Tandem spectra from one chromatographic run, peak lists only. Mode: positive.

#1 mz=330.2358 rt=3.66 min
mz <- c(86.0951, 87.0982, 146.1155, 147.1195, 157.1316, 185.1272, 217.1517)
y <- c(728, 33, 999, 51, 279, 59, 147)

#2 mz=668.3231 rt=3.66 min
mz <- c(70.0645, 120.0789, 136.0737, 199.1057, 227.1004, 228.1034, 243.1316, 261.1417, 283.1411, 284.1443, 311.1360, 340.1837, 358.1941, 359.1969, 521.2549)
y <- c(31, 87, 141, 256, 443, 51, 162, 89, 165, 37, 53, 50, 999, 190, 44)

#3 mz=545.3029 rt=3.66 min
mz <- c(130.0634, 132.0787, 132.0998, 159.0898, 160.0930, 170.0581, 171.0610, 181.0585, 182.1274, 183.1112, 184.1109, 187.0848, 200.1374, 204.1108, 205.1137, 215.1159, 225.0999, 228.1320, 270.1212, 287.1471, 298.1159, 299.1191, 315.1421, 316.1450, 341.2142, 352.1621, 414.2094, 511.2505)
y <- c(73, 65, 64, 999, 113, 373, 48, 62, 42, 58, 33, 184, 90, 357, 41, 104, 70, 39, 35, 98, 299, 59, 455, 89, 68, 43, 70, 49)

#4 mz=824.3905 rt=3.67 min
mz <- c(120.0795, 159.0899, 195.1110, 212.1379, 216.0954, 217.0810, 226.1166, 234.1058, 278.1463, 296.1592, 302.1665, 314.1322, 323.1696, 331.1575, 332.1620, 367.2291, 377.2132, 395.2252, 402.1737, 411.1898, 428.2097, 429.2129, 430.2161, 526.2657, 572.2385, 575.2761, 580.7513, 581.2519, 645.3322, 673.3312, 677.3062, 685.8175, 686.3178, 798.3280, 824.3836)
y <- c(93, 32, 63, 40, 52, 45, 116, 46, 63, 98, 42, 46, 107, 301, 48, 50, 37, 102, 30, 32, 999, 223, 52, 82, 46, 37, 59, 37, 36, 53, 31, 57, 47, 50, 32)

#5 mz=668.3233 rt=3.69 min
mz <- c(70.0645, 120.0793, 136.0737, 199.1054, 227.1004, 228.1032, 243.1317, 261.1415, 283.1415, 284.1453, 311.1355, 340.1838, 358.1943, 359.1975, 521.2565)
y <- c(33, 110, 173, 287, 494, 52, 188, 97, 173, 37, 57, 52, 999, 191, 39)

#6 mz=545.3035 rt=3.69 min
mz <- c(86.0951, 120.0793, 129.1004, 130.0638, 132.0786, 132.1010, 136.0733, 159.0898, 160.0933, 170.0585, 171.0607, 180.0967, 181.0594, 182.1283, 183.1115, 184.1111, 187.0851, 200.1373, 204.1110, 205.1129, 210.1216, 215.1154, 225.1004, 228.1323, 270.1183, 287.1460, 298.1165, 299.1166, 315.1427, 316.1441, 341.2153, 352.1635, 414.2088, 511.2470)
y <- c(34, 111, 93, 75, 66, 64, 38, 999, 109, 335, 50, 31, 37, 36, 76, 44, 179, 83, 335, 49, 34, 108, 68, 39, 35, 68, 266, 44, 404, 92, 81, 47, 53, 39)

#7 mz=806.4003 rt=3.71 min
mz <- c(120.0790, 169.0950, 217.1313, 219.1470, 245.1113, 246.1146, 247.1414, 288.1682, 296.1579, 316.1626, 318.1779, 392.1793, 415.2299, 489.2295, 490.2326, 534.3022, 560.2660, 561.2692, 562.2961, 806.4008)
y <- c(81, 66, 144, 88, 999, 112, 112, 34, 33, 78, 86, 95, 61, 354, 98, 46, 128, 36, 72, 126)

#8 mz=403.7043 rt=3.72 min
mz <- c(70.0640, 86.0953, 103.0526, 120.0788, 121.0829, 129.0994, 136.0737, 141.1005, 148.0596, 153.1001, 169.0954, 170.0959, 171.1103, 217.1319, 219.1468, 220.1481, 222.1248, 227.0999, 245.1119, 246.1184, 247.1418, 248.1459, 300.1681, 318.1784, 321.1938)
y <- c(152, 31, 32, 999, 113, 54, 213, 163, 32, 31, 146, 31, 30, 259, 591, 74, 55, 51, 344, 33, 261, 50, 78, 67, 40)

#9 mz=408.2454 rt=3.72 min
mz <- c(86.0950, 119.0467, 120.0784, 129.0998, 136.0737, 137.0764, 146.1161, 235.1423)
y <- c(95, 44, 100, 40, 999, 124, 129, 194)

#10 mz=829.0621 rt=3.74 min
mz <- c(120.0786, 159.0885, 195.1104, 212.1364, 226.1158, 230.1106, 231.0956, 248.1218, 278.1465, 295.1735, 296.1582, 323.1686, 328.1476, 345.1730, 346.1754, 363.1727, 367.2314, 377.2154, 395.2262, 425.1990, 428.2102, 429.2126, 442.2253, 443.2275, 516.7205, 526.2648, 572.2410, 580.7510, 581.2501, 645.3342, 673.3315, 685.8178, 686.3195, 798.3250, 824.3893, 824.8844)
y <- c(123, 47, 96, 78, 184, 76, 65, 64, 119, 52, 126, 219, 61, 330, 57, 49, 81, 51, 158, 46, 78, 47, 999, 244, 44, 106, 51, 78, 50, 44, 63, 71, 81, 53, 44, 45)

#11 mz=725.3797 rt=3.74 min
mz <- c(136.0736, 183.1474, 184.1493, 197.1265, 203.1367, 211.1417, 212.1447, 299.1362, 300.1404, 300.1887, 301.1921, 327.1309, 328.1345, 399.2561, 426.1968)
y <- c(191, 357, 43, 42, 149, 355, 56, 384, 79, 999, 151, 335, 51, 85, 54)

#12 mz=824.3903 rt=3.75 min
mz <- c(120.0796, 126.0541, 159.0901, 195.1108, 198.1220, 212.1368, 216.0964, 226.1167, 231.0953, 278.1472, 295.1730, 296.1563, 323.1678, 324.1733, 331.1577, 332.1606, 345.1740, 367.2302, 377.2146, 395.2244, 428.2101, 429.2135, 442.2251, 443.2276, 498.2648, 526.2620, 572.2390, 580.7487, 581.2501, 670.2686, 673.3303, 677.8083, 685.8165, 686.3208, 798.3291, 824.3870)
y <- c(151, 54, 57, 125, 61, 88, 58, 209, 53, 123, 63, 102, 254, 54, 304, 52, 227, 121, 95, 180, 999, 236, 630, 139, 52, 164, 65, 103, 60, 59, 102, 50, 100, 101, 113, 58)

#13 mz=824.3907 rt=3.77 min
mz <- c(120.0790, 126.0529, 159.0895, 195.1105, 198.1212, 212.1368, 216.0963, 226.1158, 234.1062, 278.1476, 295.1725, 296.1574, 323.1674, 331.1573, 332.1617, 345.1726, 351.1990, 367.2300, 377.2155, 395.2253, 428.2101, 429.2128, 430.2164, 442.2255, 443.2299, 526.2645, 572.2386, 575.2725, 580.7492, 581.2529, 673.3282, 677.3070, 685.8171, 686.3204, 798.3284, 824.3881)
y <- c(94, 39, 43, 69, 44, 70, 55, 149, 42, 90, 42, 92, 159, 296, 49, 74, 42, 72, 45, 124, 999, 224, 53, 265, 42, 110, 53, 43, 86, 44, 72, 45, 103, 56, 65, 41)

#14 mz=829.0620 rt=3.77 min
mz <- c(120.0791, 159.0885, 195.1117, 212.1369, 216.0966, 226.1168, 230.1134, 231.0961, 248.1216, 278.1467, 295.1748, 296.1595, 323.1678, 328.1474, 331.1560, 345.1737, 346.1771, 367.2307, 377.2151, 395.2242, 396.2302, 402.1722, 428.2093, 429.2131, 430.2162, 442.2253, 443.2275, 444.2297, 526.2631, 527.2674, 580.7496, 581.2522, 673.3309, 685.8180, 686.3186, 798.3234)
y <- c(120, 58, 105, 103, 47, 189, 50, 64, 51, 102, 68, 119, 208, 66, 99, 304, 59, 107, 74, 159, 53, 47, 179, 88, 51, 999, 188, 49, 162, 50, 101, 68, 72, 105, 66, 61)

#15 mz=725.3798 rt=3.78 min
mz <- c(70.0632, 84.0415, 86.0948, 101.0691, 102.0528, 110.0715, 120.0787, 129.0999, 136.0737, 147.0720, 181.0949, 183.1478, 185.1608, 195.1111, 197.1250, 201.1235, 203.1370, 211.1416, 213.1546, 227.0996, 240.1293, 244.1259, 245.1219, 292.1278, 299.1359, 300.1444, 300.1889, 301.1920, 327.1318, 341.1798, 399.2569, 416.7516, 421.1735, 426.1911, 526.2732, 622.0215)
y <- c(262, 100, 207, 115, 89, 197, 250, 403, 561, 94, 220, 479, 108, 150, 200, 86, 168, 262, 87, 143, 92, 350, 87, 253, 364, 143, 999, 148, 256, 330, 98, 118, 96, 101, 104, 126)

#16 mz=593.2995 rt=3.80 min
mz <- c(86.0949, 101.0696, 112.0846, 115.0842, 120.0789, 121.0810, 129.1006, 136.0729, 159.0896, 162.0888, 166.0847, 183.1464, 207.1096, 216.0952, 217.0968, 217.1299, 227.1087, 235.1048, 245.1242, 279.1673, 301.1597, 358.2099, 412.1894, 429.2149, 467.2464, 467.7428, 516.2430, 517.2758)
y <- c(84, 76, 32, 42, 999, 112, 99, 53, 56, 60, 114, 33, 240, 58, 37, 88, 43, 87, 110, 57, 52, 47, 66, 34, 64, 33, 47, 31)

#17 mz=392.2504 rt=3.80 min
mz <- c(86.0953, 120.0789, 121.0819, 233.1623, 234.1656, 245.1833)
y <- c(148, 999, 89, 238, 35, 68)

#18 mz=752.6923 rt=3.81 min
mz <- c(86.0938, 110.0699, 120.0797, 129.1007, 185.1634, 195.1103, 213.1577, 217.0822, 226.1163, 233.1617, 261.1573, 278.1485, 296.1567, 314.1333, 323.1658, 331.1581, 345.1700, 363.1733, 367.2314, 395.2227, 428.2094, 429.2128, 442.2260, 455.1732, 473.2061, 473.7038, 526.2658, 573.3142, 578.2732, 578.7728, 583.2392, 627.3059, 673.3297, 716.8359, 717.3436, 725.8455)
y <- c(117, 131, 239, 204, 175, 157, 182, 94, 244, 221, 236, 97, 182, 89, 233, 394, 126, 93, 94, 223, 999, 248, 184, 100, 254, 112, 108, 94, 167, 146, 142, 94, 94, 103, 122, 175)

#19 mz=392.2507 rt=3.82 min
mz <- c(86.0952, 120.0790, 121.0821, 233.1619, 245.1835)
y <- c(160, 999, 91, 158, 45)

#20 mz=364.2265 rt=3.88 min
mz <- c(86.0970, 103.0551, 120.0814, 121.0830, 146.1180, 157.1360, 191.1190, 217.1537)
y <- c(86, 34, 999, 86, 411, 45, 106, 40)

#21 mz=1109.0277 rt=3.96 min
mz <- c(86.0959, 183.1482, 184.1072, 205.0952, 211.1433, 212.1019, 213.1051, 309.1536, 316.1501, 318.1808, 394.2446, 413.2014, 415.2324, 416.2350, 422.2386, 527.2441, 546.2726, 547.2744, 624.2966, 737.3801, 845.4077, 845.9088, 846.4086, 848.9094, 942.4453, 950.9545, 951.4557, 951.9559, 952.4594, 952.9583, 1006.4818, 1006.9841, 1007.4878, 1007.9953, 1100.0195, 1109.0265)
y <- c(46, 168, 58, 58, 246, 407, 38, 72, 106, 83, 52, 71, 999, 270, 141, 111, 110, 36, 55, 77, 106, 90, 45, 40, 36, 412, 339, 253, 115, 42, 43, 50, 51, 47, 36, 792)

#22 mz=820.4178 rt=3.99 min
mz <- c(120.0791, 169.0954, 217.1316, 219.1467, 245.1261, 247.1417, 259.1265, 260.1299, 288.1682, 296.1585, 316.1627, 318.1786, 406.1943, 415.2308, 503.2464, 504.2480, 534.3037, 562.2968, 574.2814, 575.2849, 820.4164)
y <- c(60, 51, 108, 62, 90, 87, 999, 137, 30, 36, 74, 80, 67, 59, 282, 84, 56, 69, 100, 35, 103)

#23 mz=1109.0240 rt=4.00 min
mz <- c(86.0960, 183.1484, 184.1063, 211.1421, 212.1006, 213.1080, 309.1511, 316.1437, 318.1834, 337.2505, 342.1848, 394.2419, 415.2294, 416.2348, 422.2369, 423.2435, 462.2652, 463.2693, 480.2740, 481.2745, 498.2843, 499.2886, 527.2405, 538.2786, 546.2731, 624.2910, 737.3755, 845.3976, 845.8997, 950.9544, 951.4523, 951.9498, 952.4532, 1007.4754, 1031.5898, 1109.0260)
y <- c(85, 363, 72, 241, 426, 73, 63, 136, 79, 106, 75, 76, 999, 291, 154, 75, 694, 170, 510, 122, 251, 83, 122, 122, 136, 78, 92, 141, 81, 418, 409, 166, 115, 72, 65, 575)

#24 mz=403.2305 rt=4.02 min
mz <- c(86.0956, 130.0628, 131.0662, 132.0788, 142.0630, 144.0794, 146.1149, 158.0944, 159.0895, 160.0928, 168.0801, 170.0587, 171.0604, 183.1112, 185.1043, 187.0844, 213.1006, 217.1525, 230.1266, 241.0948)
y <- c(64, 367, 31, 199, 64, 41, 128, 351, 999, 107, 35, 405, 42, 41, 87, 71, 130, 38, 124, 77)

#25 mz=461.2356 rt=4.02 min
mz <- c(84.0431, 84.0790, 86.0950, 120.0787, 126.0210, 130.0632, 131.0652, 132.0780, 133.0804, 142.0645, 144.0816, 146.1157, 147.1171, 159.0896, 160.0935, 170.0577, 170.0947, 171.0601, 187.0852, 197.1266, 198.1259, 199.0843, 208.0649, 216.1003, 217.1004, 225.1001, 229.0941, 243.1112, 257.1463, 271.1071, 272.1075, 288.1311, 299.0986, 316.1258, 337.2520, 444.2089)
y <- c(37, 34, 77, 51, 47, 381, 39, 223, 32, 34, 43, 214, 39, 999, 154, 627, 98, 96, 104, 190, 40, 38, 40, 525, 96, 106, 41, 114, 178, 75, 35, 129, 113, 53, 46, 35)

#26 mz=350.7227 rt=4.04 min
mz <- c(86.0942, 112.0819, 115.0847, 130.0620, 131.1116, 132.0777, 138.0622, 140.0777, 141.0963, 143.0782, 157.1026, 159.0879, 160.0901, 169.1054, 170.0537, 185.0991, 187.0852, 194.1135, 198.1248, 211.1389, 212.1395, 214.1258, 236.1317, 242.1220, 253.1613, 254.1635, 255.1436, 270.1877, 287.2122, 298.1594, 315.1833, 343.1819, 344.2350)
y <- c(251, 97, 92, 240, 36, 95, 55, 41, 33, 43, 43, 423, 42, 32, 40, 315, 41, 48, 165, 116, 58, 36, 33, 39, 999, 86, 44, 267, 32, 73, 34, 88, 33)

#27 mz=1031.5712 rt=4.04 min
mz <- c(126.0190, 337.2455, 355.2560, 462.2581, 463.2630, 480.2683, 481.2714, 482.2690, 498.2791, 499.2818, 516.2873, 1031.5713)
y <- c(94, 66, 61, 330, 94, 999, 269, 76, 161, 45, 30, 33)

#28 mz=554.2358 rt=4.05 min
mz <- c(70.0637, 84.0796, 86.0929, 110.0680, 120.0777, 129.0997, 136.0713, 159.0879, 183.1450, 184.1470, 211.1397, 212.1432, 229.1499, 230.1532, 306.2136, 324.2201, 342.2329, 439.2864, 462.2539, 500.2029, 518.2164, 536.2251, 537.2286, 538.2285, 545.2294, 552.3658, 554.2352)
y <- c(62, 22, 41, 27, 21, 60, 34, 22, 184, 26, 291, 30, 557, 58, 29, 57, 27, 31, 18, 22, 60, 376, 93, 40, 17, 84, 999)

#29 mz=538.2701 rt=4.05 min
mz <- c(120.0791, 126.0189, 129.0980, 148.0006, 149.9972, 337.2483, 395.2475, 396.2532, 413.2581, 484.2398, 485.2429, 502.2505, 503.2553, 504.2495, 518.2150, 520.2591, 521.2604, 522.2571, 536.2263, 538.2657)
y <- c(45, 37, 60, 999, 52, 45, 99, 34, 78, 89, 33, 302, 68, 33, 44, 188, 74, 32, 97, 123)

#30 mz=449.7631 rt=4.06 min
mz <- c(70.0631, 72.0784, 84.0427, 86.0944, 98.0569, 120.0775, 121.0807, 126.0514, 130.0461, 147.0724, 167.1127, 169.1301, 171.1444, 172.1477, 195.1080, 197.1233, 199.1393, 200.1424, 212.1330, 217.1276, 218.1306, 219.1429, 233.1588, 245.1228, 246.1246, 247.1358, 260.1551, 294.1761, 296.1895, 298.2050, 314.1772, 342.1729, 343.1747, 358.2057, 395.2576, 427.2608)
y <- c(205, 225, 148, 176, 88, 999, 97, 255, 945, 844, 181, 160, 829, 129, 357, 246, 705, 75, 67, 676, 94, 128, 89, 519, 63, 127, 196, 88, 91, 106, 133, 655, 138, 106, 96, 192)

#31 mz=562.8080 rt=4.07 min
mz <- c(70.0631, 72.0797, 86.0939, 120.0775, 126.0519, 129.0986, 136.0716, 148.0556, 169.1289, 171.1446, 181.0926, 195.1091, 197.1234, 199.1394, 200.1404, 209.0861, 217.1290, 242.1415, 245.1087, 246.1104, 298.2034, 314.1794, 342.1738, 343.1749, 355.1530, 358.2048, 427.2585, 428.2608, 455.2544, 456.2572, 472.2821, 486.2560, 554.3219, 555.3157, 560.2509, 561.2505)
y <- c(108, 46, 122, 238, 62, 97, 115, 78, 71, 468, 54, 100, 78, 454, 54, 53, 167, 49, 999, 137, 52, 56, 346, 82, 62, 95, 138, 50, 241, 87, 118, 93, 72, 109, 112, 47)

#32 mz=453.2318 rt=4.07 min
mz <- c(70.0634, 72.0787, 84.0422, 84.0799, 86.0951, 120.0771, 121.0806, 126.0526, 129.0985, 130.0459, 136.0721, 141.0985, 147.0718, 169.0930, 169.1272, 171.1442, 183.1062, 195.1105, 197.1236, 199.1064, 199.1404, 200.1421, 217.1273, 218.1311, 219.1432, 227.0976, 229.1146, 245.1238, 246.1255, 247.1378, 260.1528, 318.1711, 342.1729, 343.1743, 344.1785, 428.2646)
y <- c(139, 155, 170, 82, 137, 999, 140, 142, 253, 665, 111, 88, 458, 111, 95, 475, 89, 232, 142, 98, 283, 95, 532, 181, 329, 94, 98, 360, 84, 227, 112, 82, 384, 216, 151, 115)

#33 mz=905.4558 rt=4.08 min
mz <- c(120.0768, 169.0928, 217.1284, 219.1431, 227.0963, 245.1232, 247.1350, 316.1582, 318.1728, 326.1620, 344.1736, 345.1763, 346.1794, 415.2239, 471.2181, 491.2394, 534.2950, 562.2894, 563.2907, 588.2882, 589.2919, 590.2974, 659.3263, 660.3259, 905.4572)
y <- c(67, 56, 119, 59, 155, 115, 93, 87, 78, 31, 999, 175, 35, 70, 60, 92, 48, 107, 40, 569, 180, 43, 145, 50, 216)

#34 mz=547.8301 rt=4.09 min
mz <- c(70.0643, 86.0938, 120.0767, 129.0992, 136.0739, 155.0783, 169.1302, 183.1441, 197.1256, 211.1409, 231.1663, 240.1540, 245.1236, 254.1495, 288.6805, 302.6755, 313.6869, 314.1888, 314.6894, 327.6843, 328.1843, 336.1970, 353.2223, 362.2129, 362.7131, 376.2095, 376.7106, 377.2130, 382.2455, 393.2175, 410.2433, 413.2251, 418.7511, 419.2557, 432.7489, 433.2484)
y <- c(182, 285, 108, 219, 75, 51, 152, 229, 64, 107, 231, 300, 49, 58, 62, 53, 486, 240, 64, 274, 107, 90, 160, 386, 196, 999, 487, 109, 80, 102, 108, 44, 76, 56, 179, 65)

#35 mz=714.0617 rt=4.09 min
mz <- c(84.0435, 86.0945, 101.0690, 120.0790, 129.0991, 130.0620, 136.0720, 159.0886, 160.0898, 183.1085, 187.0828, 200.1359, 204.1093, 207.1103, 228.1311, 231.1650, 235.1037, 242.1446, 287.1425, 298.1118, 315.1391, 316.1416, 363.1968, 439.7333, 503.7862, 556.8046, 594.6533, 616.8478, 620.8335, 621.3351, 621.8375, 663.3712, 663.8771, 677.3716, 677.8713, 678.3765)
y <- c(94, 280, 181, 98, 999, 288, 173, 803, 133, 106, 88, 299, 128, 119, 69, 222, 66, 82, 82, 141, 185, 72, 78, 80, 92, 83, 83, 90, 406, 287, 96, 67, 77, 414, 228, 157)

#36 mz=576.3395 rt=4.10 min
mz <- c(70.0635, 84.0414, 86.0944, 110.0695, 120.0779, 127.0832, 129.0996, 130.1027, 136.0735, 155.0791, 159.0882, 173.1253, 183.1453, 184.1489, 201.1202, 211.1417, 226.1499, 231.1657, 233.1240, 239.1455, 240.1499, 256.1402, 261.1167, 284.1344, 342.1984, 390.7237, 391.2257, 404.7184, 405.2221, 405.7261, 410.2442, 434.2313, 447.2620, 467.2625, 517.8019, 550.3237)
y <- c(112, 67, 480, 190, 100, 72, 999, 69, 289, 180, 163, 240, 271, 63, 73, 120, 143, 283, 81, 132, 85, 115, 81, 105, 239, 164, 129, 567, 271, 118, 84, 73, 90, 120, 65, 123)

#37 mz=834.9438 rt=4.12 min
mz <- c(136.0726, 137.0760, 169.1296, 181.0935, 182.0956, 197.1246, 229.1505, 230.1534, 258.1040, 264.1304, 275.0974, 280.1596, 292.1245, 293.1264, 310.2079, 326.1686, 376.1517, 393.1718, 393.2398, 404.1394, 421.1640, 422.1670, 518.2164, 617.2852, 618.2834, 624.8667, 625.3672, 625.8656, 686.3817, 689.3852, 689.8865, 730.3640, 731.3659, 787.3847, 826.4334, 834.9425)
y <- c(710, 58, 206, 457, 62, 195, 721, 109, 163, 99, 207, 59, 999, 133, 98, 69, 48, 48, 49, 99, 615, 161, 45, 95, 46, 346, 254, 78, 118, 90, 113, 142, 71, 58, 54, 644)

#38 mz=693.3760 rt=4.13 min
mz <- c(70.0642, 72.0786, 84.0781, 86.0942, 110.0683, 120.0780, 129.0999, 130.1043, 136.0718, 173.1256, 183.1451, 185.1617, 187.1031, 187.1416, 197.1232, 199.1772, 200.1411, 201.1203, 211.1409, 226.1513, 227.1714, 240.1319, 242.1824, 256.1378, 261.1172, 284.1400, 300.1461, 332.1438, 343.2272, 397.2184, 405.7248, 413.2390, 414.2308, 429.1917, 430.1962, 647.3848)
y <- c(147, 75, 103, 455, 177, 158, 999, 100, 266, 139, 98, 100, 77, 75, 92, 241, 78, 120, 102, 91, 120, 94, 107, 89, 100, 87, 101, 142, 75, 75, 78, 77, 115, 515, 92, 98)

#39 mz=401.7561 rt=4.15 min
mz <- c(70.0625, 86.0945, 110.0688, 111.0731, 120.0795, 132.0999, 138.0629, 166.0574, 167.0560, 178.1298, 179.1322, 183.1456, 206.1246, 211.1405, 223.1513, 224.1544, 229.1504, 233.1357, 234.1194, 251.1453, 252.1503, 261.1290, 279.1396, 319.2061, 330.1850, 348.1941, 364.2273, 376.1906)
y <- c(111, 119, 874, 55, 41, 51, 79, 183, 33, 275, 36, 148, 37, 103, 766, 105, 164, 50, 192, 999, 185, 67, 60, 41, 69, 34, 200, 105)

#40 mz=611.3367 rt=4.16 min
mz <- c(70.0641, 86.0949, 101.0683, 120.0781, 148.0576, 169.1298, 181.0932, 195.1092, 197.1246, 198.1278, 209.0875, 217.1298, 242.1454, 245.1088, 246.1120, 295.1832, 296.1909, 297.1944, 314.1801, 342.1743, 343.1792, 355.1559, 358.2075, 367.2636, 393.2437, 395.2579, 396.2588, 427.2618, 455.2570, 456.2611, 472.2831, 492.3094, 493.3105, 555.3181, 583.3130, 584.3165)
y <- c(64, 60, 46, 72, 44, 157, 35, 61, 288, 40, 42, 55, 33, 999, 124, 60, 324, 58, 36, 182, 44, 63, 41, 39, 46, 179, 44, 98, 169, 48, 58, 80, 38, 47, 200, 59)

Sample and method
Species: Mus musculus
Instrument: impact
Study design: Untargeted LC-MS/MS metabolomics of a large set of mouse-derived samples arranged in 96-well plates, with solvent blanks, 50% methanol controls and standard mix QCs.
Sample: method: C18 RP-UHPLC, Bruker Maxis Impact, positive mode LC-MS/MS
Accession: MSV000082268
